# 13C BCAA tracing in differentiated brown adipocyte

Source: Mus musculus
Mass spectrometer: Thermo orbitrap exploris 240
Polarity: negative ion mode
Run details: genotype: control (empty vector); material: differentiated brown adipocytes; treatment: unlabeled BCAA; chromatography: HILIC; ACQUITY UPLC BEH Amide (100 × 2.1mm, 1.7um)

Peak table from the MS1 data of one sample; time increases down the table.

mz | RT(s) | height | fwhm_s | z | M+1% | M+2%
127.004 | 41 | 1.3e5 | 8 | - | - | -
241.108 | 41 | 1.2e5 | 6 | - | - | -
166.040 | 42 | 1.0e6 | 3 | - | - | -
225.008 | 42 | 8.3e5 | 3 | - | - | -
167.038 | 42 | 7.7e5 | 4 | - | - | -
272.097 | 42 | 7.3e5 | 3 | 1 | 23 | -
144.046 | 42 | 5.7e5 | 5 | - | - | -
181.051 | 42 | 4.8e5 | 3 | - | - | -
193.087 | 42 | 4.5e5 | 4 | - | - | -
285.044 | 42 | 3.6e5 | 3 | - | - | -
227.129 | 42 | 2.0e5 | 3 | - | - | -
121.944 | 42 | 1.7e5 | 5 | - | - | -
111.947 | 42 | 1.4e5 | 34 | - | - | -
200.047 | 42 | 1.3e5 | 4 | - | - | -
207.012 | 43 | 1.2e6 | 3 | - | - | -
196.025 | 43 | 8.8e5 | 4 | - | - | -
177.041 | 43 | 5.4e5 | 4 | - | - | -
202.071 | 43 | 4.5e5 | 10 | - | - | -
431.301 | 43 | 3.4e5 | 3 | - | - | -
79.957 | 43 | 2.3e5 | 17 | - | - | -
98.025 | 43 | 1.5e5 | 3 | - | - | -
269.212 | 43 | 1.1e6 | 3 | - | - | -
269.139 | 43 | 8.8e5 | 3 | - | - | -
309.171 | 43 | 8.7e5 | 3 | - | - | -
461.312 | 43 | 6.3e5 | 4 | - | - | -
295.228 | 43 | 4.3e5 | 3 | - | - | -
365.267 | 43 | 4.2e5 | 3 | - | - | -
323.190 | 43 | 3.9e5 | 5 | - | - | -
329.161 | 43 | 3.2e5 | 3 | - | - | -
340.210 | 43 | 3.0e5 | 5 | - | - | -
235.182 | 43 | 2.9e5 | 4 | - | - | -
227.997 | 43 | 2.9e5 | 3 | - | - | -
155.071 | 43 | 2.8e5 | 5 | - | - | -
257.140 | 43 | 2.7e5 | 4 | - | - | -
239.093 | 43 | 2.6e5 | 6 | - | - | -
271.119 | 43 | 2.5e5 | 4 | - | - | -
363.252 | 43 | 2.4e5 | 4 | - | - | -
273.135 | 43 | 2.1e5 | 3 | - | - | -
202.096 | 43 | 2.0e5 | 4 | - | - | -
393.268 | 43 | 2.0e5 | 7 | - | - | -
